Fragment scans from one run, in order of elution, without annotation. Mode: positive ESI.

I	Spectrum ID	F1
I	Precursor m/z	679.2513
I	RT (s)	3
mass	relative abundance
365.1339	100
337.1012	53
366.1414	22
338.1057	9
$$$$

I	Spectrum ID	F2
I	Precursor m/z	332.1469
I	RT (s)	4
mass	relative abundance
149.0559	100
105.0288	66
150.0596	11
106.0314	3
$$$$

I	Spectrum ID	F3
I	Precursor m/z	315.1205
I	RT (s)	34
mass	relative abundance
149.0561	100
105.0294	82
106.0388	10
150.0670	6
77.0325	4
$$$$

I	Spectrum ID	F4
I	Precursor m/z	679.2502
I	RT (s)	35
mass	relative abundance
365.1345	100
337.1032	48
366.1395	12
338.1077	11
243.0981	3
367.1404	3
$$$$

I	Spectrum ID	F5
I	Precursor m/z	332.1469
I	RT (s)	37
mass	relative abundance
149.0564	100
105.0291	83
150.0594	12
77.0325	3
$$$$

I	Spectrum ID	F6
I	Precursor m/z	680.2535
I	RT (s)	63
mass	relative abundance
365.1333	100
337.1026	53
366.1376	20
338.1020	15
367.1394	4
$$$$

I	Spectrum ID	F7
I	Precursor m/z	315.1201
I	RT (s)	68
mass	relative abundance
105.0289	100
149.0555	77
106.0316	12
77.0340	11
150.0605	7
$$$$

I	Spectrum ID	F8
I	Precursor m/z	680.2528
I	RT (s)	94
mass	relative abundance
365.1352	100
337.1027	58
366.1363	31
338.1058	7
367.1407	4
$$$$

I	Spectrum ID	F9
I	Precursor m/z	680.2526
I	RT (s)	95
mass	relative abundance
365.1328	100
337.1028	60
366.1346	25
338.1006	15
367.1438	5
$$$$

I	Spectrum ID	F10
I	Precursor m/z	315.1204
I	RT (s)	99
mass	relative abundance
105.0298	100
149.0564	82
106.0313	11
150.0629	6
77.0340	5
$$$$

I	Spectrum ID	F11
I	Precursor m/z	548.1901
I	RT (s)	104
mass	relative abundance
337.1034	100
338.1123	15
233.0708	11
307.2196	6
376.9369	6
100.0687	6
448.7186	5
529.7313	5
270.8923	5
365.1306	5
432.7739	5
417.0820	5
$$$$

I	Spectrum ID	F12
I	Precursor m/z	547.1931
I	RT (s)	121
mass	relative abundance
337.1032	100
338.1086	27
233.0738	14
396.8459	8
424.4707	7
365.1273	7
485.0810	7
404.8922	7
331.2238	6
447.0618	6
429.0969	6
486.0755	6
325.0127	5
453.0735	5
$$$$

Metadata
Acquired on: maXis
Run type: blank
Study: Letrozole Treated Mice Fecal Metabolome
